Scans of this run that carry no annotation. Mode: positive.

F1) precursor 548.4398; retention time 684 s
mz=332.394 int=999
mz=333.396 int=337
mz=545.664 int=226
mz=546.680 int=174
mz=350.419 int=170
mz=318.367 int=137
mz=545.782 int=135
mz=546.648 int=130
mz=319.372 int=128
mz=546.585 int=126
mz=324.380 int=118
mz=221.243 int=114
mz=461.497 int=112
mz=193.205 int=110
mz=207.775 int=110
mz=185.053 int=108
mz=175.080 int=105
mz=524.009 int=105
mz=240.265 int=99
mz=254.865 int=99
mz=267.221 int=99
mz=483.442 int=99
mz=257.325 int=95
mz=159.032 int=93
mz=120.136 int=91
mz=502.320 int=91
mz=299.945 int=89
mz=546.933 int=89
mz=162.133 int=87
mz=181.070 int=87
mz=315.957 int=87
mz=451.160 int=87
mz=461.177 int=87

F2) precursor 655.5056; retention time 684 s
mz=403.414 int=999
mz=653.774 int=398
mz=404.417 int=274
mz=459.504 int=186
mz=635.770 int=175
mz=318.380 int=144
mz=627.733 int=112
mz=156.171 int=109
mz=327.375 int=107
mz=182.152 int=105
mz=319.377 int=102
mz=542.650 int=101
mz=332.386 int=97
mz=301.303 int=95
mz=362.388 int=94
mz=338.415 int=93
mz=460.501 int=90
mz=528.655 int=90
mz=589.720 int=89
mz=625.752 int=89
mz=183.980 int=86
mz=234.240 int=86
mz=132.155 int=84
mz=328.391 int=84
mz=405.413 int=83
mz=457.490 int=83
mz=361.381 int=82
mz=651.786 int=78
mz=140.168 int=77
mz=491.502 int=75
mz=579.618 int=75
mz=239.276 int=74
mz=334.382 int=72
mz=603.075 int=70
mz=151.887 int=69
mz=122.941 int=68

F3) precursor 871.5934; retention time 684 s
mz=562.677 int=999
mz=593.523 int=397
mz=563.684 int=222
mz=592.518 int=190
mz=869.992 int=151
mz=421.402 int=125
mz=533.483 int=120
mz=336.396 int=117
mz=559.698 int=117
mz=868.912 int=113
mz=629.785 int=110
mz=337.395 int=105
mz=869.017 int=105
mz=465.504 int=101
mz=594.517 int=101
mz=595.539 int=101
mz=183.165 int=99
mz=869.890 int=99
mz=323.327 int=98
mz=227.039 int=96
mz=870.015 int=96
mz=348.374 int=95
mz=387.451 int=95
mz=561.682 int=93
mz=420.782 int=86
mz=302.259 int=85
mz=318.368 int=85
mz=341.354 int=83
mz=384.717 int=80
mz=329.361 int=79
mz=363.079 int=79
mz=742.817 int=79
mz=492.522 int=77
mz=659.751 int=76
mz=737.704 int=76
mz=346.415 int=74

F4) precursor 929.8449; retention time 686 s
mz=476.508 int=999
mz=477.510 int=321
mz=478.512 int=109
mz=613.594 int=106
mz=612.588 int=96
mz=336.318 int=59
mz=614.607 int=49

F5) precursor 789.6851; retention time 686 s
mz=476.508 int=999
mz=477.511 int=440
mz=336.319 int=308
mz=478.518 int=113
mz=337.326 int=110
mz=786.742 int=93
mz=318.307 int=75
mz=296.321 int=71
mz=785.762 int=65
mz=494.662 int=42

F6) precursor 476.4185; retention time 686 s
mz=318.242 int=999
mz=319.244 int=191

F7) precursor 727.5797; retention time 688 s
mz=724.711 int=999
mz=725.702 int=633
mz=318.308 int=457
mz=296.321 int=304
mz=654.605 int=240
mz=605.397 int=232
mz=263.223 int=212
mz=447.363 int=210
mz=364.356 int=189
mz=545.366 int=183
mz=685.574 int=179
mz=658.619 int=176
mz=659.635 int=174
mz=319.307 int=172
mz=336.321 int=153
mz=277.200 int=145
mz=540.526 int=145
mz=628.621 int=145
mz=661.620 int=143
mz=524.515 int=142
mz=387.327 int=138
mz=431.414 int=138
mz=653.629 int=132
mz=723.701 int=125
mz=725.501 int=125
mz=546.358 int=123
mz=484.428 int=121
mz=332.321 int=119
mz=723.628 int=117
mz=606.401 int=115
mz=669.717 int=113
mz=117.105 int=111
mz=433.463 int=111
mz=590.638 int=111
mz=669.575 int=111
mz=221.188 int=110

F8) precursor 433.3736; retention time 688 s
mz=390.450 int=999
mz=226.999 int=481
mz=159.000 int=267
mz=228.004 int=254
mz=391.452 int=202
mz=241.018 int=193
mz=206.083 int=175
mz=392.451 int=172
mz=297.337 int=144
mz=391.305 int=141
mz=431.412 int=138
mz=285.244 int=135
mz=430.450 int=135
mz=357.917 int=129
mz=155.101 int=126
mz=163.142 int=126
mz=321.298 int=126
mz=389.064 int=120
mz=427.992 int=120
mz=412.819 int=116
mz=431.263 int=113
mz=252.938 int=110
mz=353.102 int=110
mz=431.375 int=110
mz=336.326 int=104
mz=387.785 int=86

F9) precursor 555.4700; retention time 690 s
mz=553.676 int=999
mz=299.319 int=732
mz=323.330 int=544
mz=417.740 int=491
mz=316.275 int=455
mz=348.399 int=455
mz=321.397 int=437
mz=552.680 int=437
mz=239.257 int=428
mz=320.327 int=419
mz=307.972 int=410
mz=553.793 int=410
mz=549.893 int=402
mz=145.163 int=393
mz=201.202 int=393
mz=426.303 int=393
mz=534.758 int=393
mz=543.521 int=393
mz=176.082 int=384
mz=193.247 int=375
mz=319.384 int=375
mz=371.218 int=375
mz=389.015 int=366
mz=481.945 int=366
mz=280.229 int=357
mz=269.007 int=348
mz=335.378 int=348
mz=373.411 int=348
mz=484.532 int=348
mz=206.755 int=339
mz=358.387 int=339

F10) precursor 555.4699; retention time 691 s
mz=553.664 int=999
mz=549.188 int=749
mz=507.086 int=699
mz=353.059 int=674
mz=161.178 int=662
mz=385.360 int=662
mz=233.269 int=649
mz=155.105 int=612
mz=348.433 int=612
mz=553.605 int=612
mz=352.394 int=600
mz=121.113 int=562
mz=214.252 int=562
mz=244.038 int=562
mz=440.509 int=562
mz=526.476 int=562
mz=257.216 int=549
mz=259.709 int=537
mz=274.296 int=524
mz=362.424 int=524
mz=385.665 int=512
mz=486.571 int=512
mz=307.378 int=500
mz=446.049 int=500
mz=483.476 int=500
mz=205.237 int=487
mz=400.174 int=487
mz=405.127 int=487
mz=536.646 int=487

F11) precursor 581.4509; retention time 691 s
mz=578.667 int=999
mz=579.679 int=705
mz=579.733 int=220
mz=227.039 int=189
mz=563.715 int=167
mz=573.053 int=157
mz=159.035 int=142
mz=201.250 int=135
mz=579.224 int=135
mz=332.391 int=125
mz=104.035 int=122
mz=368.416 int=113
mz=381.429 int=113
mz=176.148 int=110
mz=324.815 int=110
mz=133.113 int=108
mz=204.260 int=108
mz=319.020 int=108
mz=469.519 int=108
mz=166.059 int=105
mz=446.276 int=105
mz=566.678 int=105
mz=141.187 int=103
mz=447.290 int=103
mz=492.758 int=103
mz=541.981 int=103
mz=201.906 int=100
mz=207.198 int=100
mz=379.056 int=100
mz=412.832 int=100
mz=448.133 int=100
mz=522.078 int=100
mz=110.150 int=98
mz=416.338 int=98
mz=447.544 int=98
mz=494.803 int=98

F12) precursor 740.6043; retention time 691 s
mz=318.374 int=999
mz=738.862 int=583
mz=336.390 int=486
mz=603.711 int=438
mz=544.638 int=369
mz=673.818 int=358
mz=475.499 int=347
mz=736.789 int=347
mz=737.807 int=347
mz=588.684 int=337
mz=717.119 int=326
mz=461.446 int=321
mz=527.639 int=321
mz=122.090 int=315
mz=289.268 int=315
mz=712.786 int=315
mz=157.147 int=305
mz=738.786 int=305
mz=143.169 int=299
mz=656.861 int=294
mz=737.877 int=294
mz=657.203 int=288
mz=620.557 int=283
mz=122.141 int=278
mz=668.789 int=278
mz=159.030 int=273
mz=147.174 int=267
mz=319.387 int=267
mz=508.172 int=267
mz=716.826 int=267
mz=288.287 int=262
mz=350.421 int=262
mz=426.476 int=262
mz=251.312 int=256
mz=326.258 int=256
mz=736.885 int=256

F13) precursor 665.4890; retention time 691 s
mz=662.759 int=999
mz=663.770 int=805
mz=661.765 int=393
mz=318.372 int=342
mz=530.635 int=339
mz=390.387 int=207
mz=651.762 int=204
mz=350.372 int=157
mz=645.758 int=155
mz=319.376 int=151
mz=366.400 int=144
mz=604.759 int=142
mz=322.360 int=139
mz=336.394 int=138
mz=368.427 int=136
mz=335.382 int=128
mz=366.374 int=128
mz=367.374 int=128
mz=429.486 int=123
mz=553.570 int=123
mz=226.237 int=107
mz=227.046 int=105
mz=304.357 int=105
mz=402.448 int=105
mz=142.146 int=100
mz=202.028 int=100
mz=391.397 int=100
mz=464.510 int=100
mz=564.737 int=100
mz=603.764 int=100
mz=176.135 int=92
mz=568.666 int=92
mz=273.265 int=91
mz=662.681 int=89
mz=136.129 int=87
mz=278.294 int=87

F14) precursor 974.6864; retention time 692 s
mz=227.050 int=999
mz=563.685 int=939
mz=659.772 int=929
mz=658.740 int=859
mz=522.808 int=850
mz=588.696 int=829
mz=628.762 int=799
mz=970.965 int=740
mz=438.688 int=730
mz=562.690 int=709
mz=973.082 int=709
mz=524.838 int=690
mz=318.374 int=679
mz=481.775 int=669
mz=173.160 int=649
mz=661.737 int=629
mz=341.261 int=520
mz=137.144 int=510
mz=685.794 int=500
mz=854.190 int=500
mz=439.515 int=490
mz=567.162 int=490
mz=658.789 int=490
mz=135.137 int=479
mz=231.179 int=479
mz=378.099 int=479
mz=528.625 int=479
mz=579.661 int=470
mz=263.272 int=460
mz=397.411 int=460
mz=608.664 int=460
mz=614.690 int=460
mz=616.671 int=460
mz=182.156 int=450
mz=243.015 int=450
mz=336.395 int=450

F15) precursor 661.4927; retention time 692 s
mz=318.369 int=999
mz=659.772 int=844
mz=366.378 int=590
mz=658.772 int=400
mz=643.743 int=389
mz=122.146 int=387
mz=334.375 int=286
mz=123.144 int=273
mz=304.350 int=241
mz=319.375 int=239
mz=335.379 int=235
mz=366.420 int=216
mz=642.771 int=216
mz=305.356 int=210
mz=560.654 int=210
mz=641.737 int=203
mz=642.753 int=190
mz=263.272 int=182
mz=390.398 int=178
mz=348.361 int=176
mz=124.137 int=167
mz=627.765 int=165
mz=221.243 int=161
mz=336.393 int=161
mz=322.375 int=157
mz=591.713 int=154
mz=348.413 int=148
mz=588.745 int=148
mz=391.409 int=146
mz=645.798 int=146
mz=644.777 int=144
mz=292.315 int=142
mz=530.633 int=140
mz=644.726 int=140
mz=382.762 int=135
mz=128.159 int=133

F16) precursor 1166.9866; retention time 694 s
mz=562.676 int=999
mz=627.767 int=692
mz=628.769 int=297
mz=563.679 int=279
mz=629.772 int=83
mz=564.682 int=49

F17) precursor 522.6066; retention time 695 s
mz=520.786 int=999
mz=483.536 int=816
mz=294.364 int=654
mz=249.287 int=610
mz=328.391 int=566
mz=504.731 int=441
mz=261.083 int=433
mz=437.098 int=397
mz=288.899 int=389
mz=142.144 int=375
mz=281.887 int=367
mz=506.015 int=367
mz=184.239 int=360
mz=210.238 int=345
mz=203.252 int=338
mz=359.223 int=338
mz=265.119 int=331
mz=370.145 int=331
mz=80.019 int=323
mz=95.121 int=323
mz=302.338 int=323
mz=378.428 int=323
mz=491.708 int=323
mz=172.189 int=316
mz=299.320 int=316
mz=320.384 int=309
mz=135.176 int=301
mz=359.797 int=301
mz=519.547 int=301
mz=519.668 int=301
mz=519.794 int=301
mz=122.147 int=286

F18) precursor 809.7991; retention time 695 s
mz=807.943 int=999
mz=807.873 int=755
mz=494.758 int=747
mz=806.886 int=747
mz=591.503 int=739
mz=495.768 int=708
mz=808.044 int=708
mz=741.877 int=637
mz=415.447 int=574
mz=741.839 int=551
mz=386.412 int=535
mz=323.104 int=503
mz=524.222 int=496
mz=603.715 int=480
mz=789.950 int=480
mz=201.829 int=464
mz=215.235 int=464
mz=318.371 int=464
mz=117.066 int=456
mz=535.502 int=456
mz=350.367 int=433
mz=237.253 int=425
mz=349.790 int=425
mz=624.615 int=417
mz=334.263 int=409
mz=476.419 int=409
mz=536.157 int=401
mz=678.064 int=401
mz=806.835 int=393
mz=204.215 int=385
mz=806.222 int=385
mz=138.823 int=378
mz=217.170 int=378
mz=263.230 int=378
mz=514.546 int=378
mz=534.481 int=378

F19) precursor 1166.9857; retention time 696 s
mz=562.679 int=999
mz=627.770 int=956
mz=628.774 int=303
mz=563.681 int=285
mz=629.774 int=112
mz=564.686 int=75
mz=548.664 int=47
mz=555.655 int=45
mz=534.654 int=43

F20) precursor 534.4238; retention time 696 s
mz=318.372 int=999
mz=446.548 int=561
mz=532.657 int=244
mz=142.147 int=194
mz=319.368 int=194
mz=532.758 int=170
mz=361.438 int=157
mz=171.189 int=154
mz=172.207 int=154
mz=275.804 int=154
mz=197.217 int=151
mz=227.039 int=151
mz=146.176 int=149
mz=180.168 int=149
mz=315.287 int=143
mz=235.228 int=136
mz=315.330 int=130
mz=85.870 int=125
mz=451.997 int=125
mz=532.591 int=125
mz=282.014 int=122
mz=112.121 int=120
mz=327.348 int=120
mz=446.495 int=120
mz=463.547 int=120
mz=532.558 int=120
mz=115.076 int=117
mz=258.296 int=117

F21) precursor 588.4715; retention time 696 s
mz=318.371 int=999
mz=586.688 int=581
mz=319.374 int=475
mz=585.725 int=361
mz=334.366 int=308
mz=585.677 int=299
mz=293.331 int=291
mz=389.019 int=273
mz=570.675 int=273
mz=570.761 int=273
mz=230.202 int=260
mz=387.430 int=238
mz=163.186 int=233
mz=226.206 int=220
mz=332.366 int=220
mz=217.120 int=216
mz=362.419 int=216
mz=400.245 int=216
mz=289.362 int=211
mz=338.392 int=211
mz=454.340 int=211
mz=521.764 int=211
mz=574.744 int=211
mz=588.473 int=211
mz=336.406 int=207
mz=287.297 int=203
mz=339.007 int=203
mz=574.677 int=203
mz=518.632 int=198
mz=227.042 int=194
mz=306.358 int=194
mz=556.687 int=194
mz=209.232 int=189
mz=235.271 int=189
mz=236.227 int=189
mz=285.098 int=189

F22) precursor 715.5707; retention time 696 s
mz=713.843 int=999
mz=318.376 int=616
mz=644.767 int=547
mz=457.555 int=365
mz=643.776 int=358
mz=642.735 int=289
mz=645.754 int=258
mz=336.397 int=233
mz=711.792 int=229
mz=164.135 int=217
mz=430.497 int=204
mz=628.772 int=195
mz=319.372 int=186
mz=648.768 int=173
mz=227.045 int=168
mz=247.273 int=164
mz=320.385 int=164
mz=416.451 int=155
mz=616.744 int=155
mz=711.867 int=152
mz=684.806 int=148
mz=712.859 int=141
mz=683.808 int=139
mz=524.634 int=134
mz=584.087 int=134
mz=420.487 int=132
mz=640.738 int=130
mz=713.180 int=130
mz=98.058 int=125
mz=350.367 int=125
mz=366.889 int=125
mz=143.105 int=123
mz=179.199 int=123
mz=301.322 int=123
mz=321.275 int=123
mz=399.441 int=123

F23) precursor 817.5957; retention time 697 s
mz=815.919 int=999
mz=318.374 int=843
mz=523.818 int=709
mz=814.877 int=567
mz=489.513 int=533
mz=754.859 int=520
mz=627.771 int=493
mz=268.237 int=432
mz=814.036 int=425
mz=643.778 int=419
mz=504.612 int=412
mz=522.818 int=412
mz=726.852 int=412
mz=288.818 int=405
mz=536.492 int=405
mz=813.940 int=405
mz=426.414 int=391
mz=620.776 int=391
mz=795.871 int=385
mz=568.666 int=378
mz=757.859 int=378
mz=451.510 int=358
mz=185.213 int=351
mz=243.071 int=351
mz=262.307 int=351
mz=414.487 int=351
mz=566.636 int=351
mz=229.222 int=344
mz=361.355 int=344
mz=372.442 int=344
mz=559.649 int=344
mz=175.217 int=338
mz=208.211 int=338
mz=219.148 int=338
mz=523.885 int=338
mz=539.449 int=338

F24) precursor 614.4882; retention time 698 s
mz=612.713 int=999
mz=318.373 int=270
mz=317.339 int=117
mz=611.729 int=114
mz=319.376 int=106
mz=306.371 int=81
mz=279.272 int=80
mz=512.617 int=79
mz=400.416 int=73
mz=596.704 int=71
mz=192.174 int=63
mz=598.781 int=61
mz=546.675 int=59
mz=597.704 int=59
mz=122.157 int=57
mz=221.242 int=56
mz=325.348 int=53
mz=336.396 int=53
mz=338.409 int=52
mz=416.483 int=50
mz=196.207 int=47
mz=244.050 int=47
mz=359.369 int=47
mz=277.330 int=46
mz=540.794 int=45
mz=166.984 int=44
mz=210.249 int=44
mz=261.240 int=44
mz=279.016 int=44
mz=305.368 int=44
mz=389.446 int=44
mz=460.555 int=44
mz=500.651 int=44
mz=529.612 int=44
mz=154.150 int=43
mz=219.012 int=43

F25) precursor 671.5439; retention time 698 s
mz=669.775 int=999
mz=146.176 int=480
mz=263.275 int=480
mz=247.268 int=476
mz=599.696 int=454
mz=598.692 int=431
mz=572.705 int=396
mz=346.414 int=389
mz=275.310 int=381
mz=166.156 int=366
mz=318.378 int=362
mz=348.394 int=343
mz=605.725 int=339
mz=668.808 int=339
mz=404.425 int=335
mz=332.401 int=324
mz=330.377 int=294
mz=336.391 int=290
mz=376.435 int=278
mz=558.645 int=278
mz=573.674 int=267
mz=668.738 int=263
mz=653.788 int=259
mz=229.053 int=255
mz=514.619 int=255
mz=576.734 int=248
mz=237.271 int=240
mz=574.683 int=240
mz=475.509 int=236
mz=360.405 int=233
mz=603.695 int=229
mz=651.758 int=229
mz=570.679 int=217
mz=604.725 int=217
mz=277.312 int=214
mz=297.371 int=214

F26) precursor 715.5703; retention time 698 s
mz=713.837 int=999
mz=644.772 int=388
mz=319.375 int=257
mz=318.370 int=250
mz=647.760 int=197
mz=712.803 int=184
mz=418.462 int=154
mz=416.458 int=152
mz=643.765 int=140
mz=417.454 int=127
mz=457.557 int=119
mz=337.399 int=117
mz=420.474 int=117
mz=642.733 int=114
mz=388.416 int=101
mz=390.480 int=99
mz=136.036 int=98
mz=417.129 int=98
mz=459.471 int=98
mz=713.614 int=98
mz=314.972 int=95
mz=640.719 int=93
mz=652.738 int=93
mz=389.414 int=91
mz=153.121 int=88
mz=146.176 int=87
mz=246.119 int=87
mz=271.172 int=87
mz=185.193 int=85
mz=511.083 int=85
mz=545.653 int=85
mz=625.742 int=85
mz=682.216 int=85
mz=444.502 int=83
mz=201.224 int=82
mz=248.269 int=82

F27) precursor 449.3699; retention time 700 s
mz=228.053 int=999
mz=227.047 int=845
mz=368.984 int=730
mz=424.319 int=711
mz=182.077 int=692
mz=447.480 int=634
mz=449.372 int=634

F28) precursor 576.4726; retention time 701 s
mz=360.436 int=999
mz=574.716 int=154
mz=573.698 int=152
mz=318.370 int=149
mz=156.201 int=129
mz=378.455 int=125
mz=361.445 int=121
mz=239.268 int=95
mz=312.390 int=83
mz=532.569 int=75
mz=359.889 int=69
mz=377.449 int=63
mz=261.252 int=59
mz=533.554 int=59
mz=573.631 int=58
mz=502.684 int=56
mz=453.419 int=54
mz=573.817 int=53
mz=315.315 int=52
mz=362.432 int=52
mz=249.284 int=51
mz=299.324 int=50
mz=531.488 int=48
mz=328.739 int=47
mz=320.385 int=46
mz=574.640 int=46
mz=362.714 int=45
mz=295.304 int=44
mz=336.030 int=44
mz=485.587 int=44
mz=533.601 int=44
mz=290.340 int=43
mz=367.300 int=43
mz=339.799 int=42

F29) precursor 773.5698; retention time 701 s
mz=227.050 int=999
mz=363.078 int=926
mz=769.931 int=890
mz=318.375 int=619
mz=607.637 int=468
mz=771.877 int=411
mz=159.030 int=375
mz=770.904 int=364
mz=182.150 int=359
mz=771.917 int=343
mz=771.831 int=338
mz=431.089 int=333
mz=701.838 int=328
mz=769.887 int=328
mz=295.058 int=323
mz=702.770 int=323
mz=289.260 int=307
mz=643.764 int=307
mz=570.941 int=302
mz=702.843 int=302
mz=421.470 int=286
mz=464.661 int=276
mz=243.183 int=270
mz=567.120 int=270
mz=745.799 int=270
mz=348.407 int=265
mz=499.471 int=265
mz=699.608 int=265
mz=324.322 int=260
mz=516.683 int=255
mz=540.625 int=255
mz=476.354 int=250
mz=726.829 int=250
mz=727.314 int=250
mz=757.871 int=250
mz=770.814 int=250

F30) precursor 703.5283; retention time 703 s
mz=701.837 int=999
mz=318.376 int=550
mz=701.706 int=544
mz=505.535 int=503
mz=459.546 int=442
mz=700.827 int=408
mz=336.394 int=377
mz=159.034 int=374
mz=350.376 int=353
mz=406.427 int=323
mz=699.850 int=323
mz=293.270 int=282
mz=390.475 int=279
mz=182.154 int=272
mz=663.744 int=255
mz=568.674 int=251
mz=460.561 int=241
mz=685.822 int=231
mz=319.359 int=228
mz=644.736 int=221
mz=196.178 int=217
mz=378.429 int=211
mz=135.175 int=207
mz=671.238 int=207
mz=431.100 int=204
mz=590.714 int=204
mz=337.384 int=201
mz=81.115 int=197
mz=207.174 int=197
mz=266.903 int=194
mz=293.056 int=194
mz=290.347 int=190
mz=119.140 int=187
mz=701.172 int=187
mz=340.330 int=180
mz=279.298 int=177

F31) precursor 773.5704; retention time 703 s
mz=771.900 int=999
mz=318.373 int=986
mz=770.892 int=881
mz=519.496 int=720
mz=227.045 int=546
mz=769.937 int=496
mz=497.522 int=459
mz=464.501 int=428
mz=477.525 int=403
mz=431.094 int=397
mz=769.898 int=397
mz=251.256 int=366
mz=145.106 int=354
mz=135.158 int=347
mz=104.898 int=341
mz=252.261 int=341
mz=108.128 int=335
mz=444.497 int=335
mz=480.467 int=329
mz=685.727 int=329
mz=266.250 int=323
mz=438.049 int=323
mz=552.578 int=323
mz=148.094 int=317
mz=143.129 int=310
mz=159.036 int=310
mz=439.520 int=310
mz=441.456 int=310
mz=293.360 int=304
mz=499.141 int=304
mz=572.705 int=304
mz=468.500 int=298
mz=562.684 int=298
mz=730.146 int=298
mz=136.144 int=292
mz=161.088 int=292

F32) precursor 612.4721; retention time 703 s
mz=318.375 int=999
mz=320.389 int=401
mz=488.362 int=304
mz=94.895 int=284
mz=332.393 int=284
mz=548.661 int=284
mz=231.274 int=279
mz=199.238 int=274
mz=595.815 int=274
mz=139.098 int=254
mz=244.048 int=254
mz=362.440 int=254
mz=540.687 int=243
mz=182.154 int=238
mz=213.935 int=238
mz=609.601 int=238
mz=538.650 int=233
mz=227.049 int=228
mz=546.749 int=228
mz=160.109 int=223
mz=331.367 int=223
mz=409.327 int=223
mz=108.012 int=218
mz=209.184 int=218
mz=592.768 int=218
mz=610.772 int=218
mz=228.272 int=213
mz=363.088 int=213
mz=334.378 int=208
mz=596.705 int=208
mz=269.296 int=203
mz=346.423 int=203
mz=549.671 int=203
mz=593.058 int=203
mz=609.723 int=203

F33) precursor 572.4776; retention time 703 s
mz=318.309 int=999
mz=530.460 int=306
mz=156.171 int=215
mz=319.312 int=213
mz=569.558 int=197
mz=532.459 int=159
mz=570.565 int=125
mz=296.324 int=108
mz=570.632 int=104
mz=270.119 int=100
mz=531.460 int=99
mz=254.092 int=96
mz=488.513 int=82
mz=569.629 int=81
mz=360.366 int=73
mz=343.294 int=59
mz=306.305 int=56
mz=272.110 int=54
mz=294.304 int=53
mz=338.342 int=49
mz=312.801 int=47
mz=318.054 int=45
mz=122.090 int=44
mz=341.295 int=44
mz=507.297 int=43
mz=299.265 int=42
mz=352.793 int=42
mz=530.661 int=42
mz=123.121 int=41
mz=408.481 int=41
mz=525.575 int=41
mz=533.467 int=41
mz=194.210 int=40
mz=318.186 int=40

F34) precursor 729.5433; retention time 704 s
mz=685.583 int=999
mz=686.587 int=631
mz=687.590 int=187
mz=727.716 int=42

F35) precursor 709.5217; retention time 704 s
mz=643.641 int=999
mz=644.642 int=390
mz=663.595 int=210
mz=318.313 int=166
mz=505.444 int=157
mz=645.647 int=130
mz=495.373 int=129
mz=350.306 int=121
mz=664.595 int=108
mz=431.374 int=107
mz=552.447 int=98
mz=706.659 int=97
mz=544.549 int=88
mz=707.682 int=83
mz=496.373 int=76
mz=196.136 int=70
mz=638.610 int=68
mz=607.510 int=64
mz=432.373 int=63
mz=296.320 int=63
mz=293.207 int=62
mz=527.546 int=62
mz=608.520 int=60
mz=440.297 int=58
mz=551.443 int=56
mz=707.636 int=55
mz=526.526 int=52
mz=640.593 int=51
mz=319.321 int=48
mz=506.447 int=48
mz=508.459 int=47
mz=324.230 int=45
mz=507.454 int=44
mz=523.431 int=44
mz=273.202 int=42
mz=339.257 int=42

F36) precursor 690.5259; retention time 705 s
mz=687.586 int=999
mz=686.582 int=957
mz=366.300 int=336
mz=688.591 int=307
mz=394.340 int=255
mz=318.307 int=200
mz=346.345 int=197
mz=688.669 int=169
mz=687.669 int=135
mz=296.316 int=126
mz=319.314 int=123
mz=572.546 int=112
mz=347.343 int=112
mz=367.305 int=105
mz=598.530 int=94
mz=304.289 int=84
mz=445.395 int=78
mz=395.342 int=75
mz=263.217 int=74
mz=348.293 int=70
mz=390.308 int=68
mz=590.557 int=64
mz=418.350 int=61
mz=164.104 int=58
mz=349.282 int=58
mz=432.360 int=57
mz=332.288 int=55
mz=603.648 int=54
mz=573.554 int=52
mz=291.250 int=51
mz=458.443 int=48
mz=473.431 int=48
mz=605.394 int=47
mz=404.324 int=46
mz=628.667 int=44
mz=297.352 int=42

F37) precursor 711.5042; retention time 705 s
mz=643.637 int=999
mz=644.639 int=446
mz=645.625 int=314
mz=646.633 int=246
mz=431.370 int=182
mz=439.292 int=170
mz=708.654 int=158
mz=709.653 int=158
mz=495.368 int=148
mz=526.543 int=131
mz=350.300 int=121
mz=663.591 int=118
mz=489.462 int=114
mz=318.308 int=104
mz=607.518 int=96
mz=374.303 int=82
mz=348.323 int=79
mz=433.375 int=74
mz=416.471 int=71
mz=130.124 int=68
mz=139.108 int=66
mz=445.422 int=66
mz=496.386 int=64
mz=568.971 int=64
mz=669.580 int=62
mz=443.439 int=60
mz=512.479 int=60
mz=667.600 int=60
mz=664.597 int=59
mz=277.300 int=58
mz=641.673 int=58
mz=312.254 int=56
mz=641.640 int=56
mz=551.574 int=54
mz=667.686 int=54
mz=637.104 int=53

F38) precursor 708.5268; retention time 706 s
mz=643.638 int=999
mz=644.635 int=331
mz=663.592 int=281
mz=495.378 int=224
mz=350.307 int=215
mz=645.615 int=205
mz=496.373 int=202
mz=706.655 int=190
mz=505.428 int=175
mz=196.133 int=172
mz=551.437 int=166
mz=439.299 int=163
mz=705.652 int=152
mz=706.642 int=149
mz=706.672 int=149
mz=318.304 int=130
mz=490.476 int=127
mz=294.213 int=122
mz=294.304 int=115
mz=431.284 int=115
mz=192.101 int=112
mz=638.611 int=112
mz=431.365 int=107
mz=688.691 int=107
mz=647.652 int=102
mz=489.469 int=97
mz=664.593 int=96
mz=552.464 int=85
mz=642.662 int=85
mz=607.526 int=84
mz=704.657 int=84
mz=214.044 int=82
mz=159.002 int=79
mz=290.248 int=79
mz=294.338 int=79
mz=506.447 int=79

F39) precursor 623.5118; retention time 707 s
mz=332.396 int=999
mz=605.744 int=859
mz=428.495 int=795
mz=530.645 int=789
mz=554.650 int=748
mz=603.765 int=686
mz=318.378 int=563
mz=330.383 int=531
mz=621.713 int=495
mz=308.386 int=442
mz=429.494 int=423
mz=514.609 int=412
mz=606.743 int=383
mz=620.747 int=370
mz=531.649 int=332
mz=223.266 int=310
mz=581.737 int=272
mz=301.339 int=251
mz=533.629 int=251
mz=217.247 int=244
mz=604.763 int=232
mz=457.529 int=215
mz=548.660 int=215
mz=532.633 int=196
mz=147.179 int=187
mz=372.407 int=176
mz=607.751 int=174
mz=605.850 int=170
mz=394.409 int=168
mz=425.518 int=168
mz=515.621 int=168
mz=548.620 int=166
mz=431.501 int=157
mz=587.725 int=157
mz=235.270 int=155
mz=287.292 int=155

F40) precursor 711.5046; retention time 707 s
mz=643.775 int=999
mz=318.375 int=988
mz=645.754 int=983
mz=644.775 int=523
mz=646.760 int=523
mz=350.381 int=408
mz=709.802 int=387
mz=663.732 int=276
mz=374.392 int=256
mz=420.481 int=233
mz=489.568 int=227
mz=708.812 int=224
mz=495.470 int=215
mz=709.847 int=213
mz=319.380 int=206
mz=159.031 int=199
mz=497.485 int=197
mz=647.771 int=197
mz=432.462 int=186
mz=336.397 int=184
mz=133.164 int=165
mz=431.465 int=161
mz=229.209 int=152
mz=552.564 int=145
mz=55.064 int=140
mz=638.734 int=140
mz=664.754 int=138
mz=348.401 int=136
mz=607.653 int=136
mz=642.730 int=136
mz=117.138 int=129
mz=695.822 int=127
mz=445.517 int=125
mz=446.544 int=122
mz=223.905 int=120
mz=275.307 int=120

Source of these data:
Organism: Cyanobacteria
Instrument: maXis
Study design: A collection of cyanobacterial samples (plate 31) analysed by LC-MS/MS on a maXis instrument for GNPS molecular networking. Runs are fractions or extracts of different cyanobacterial strains, with no designed comparison between conditions.
Method: maXis instrument
Study: Cyanobacterial collection Plate31
Tags: cyanobacteria
Repository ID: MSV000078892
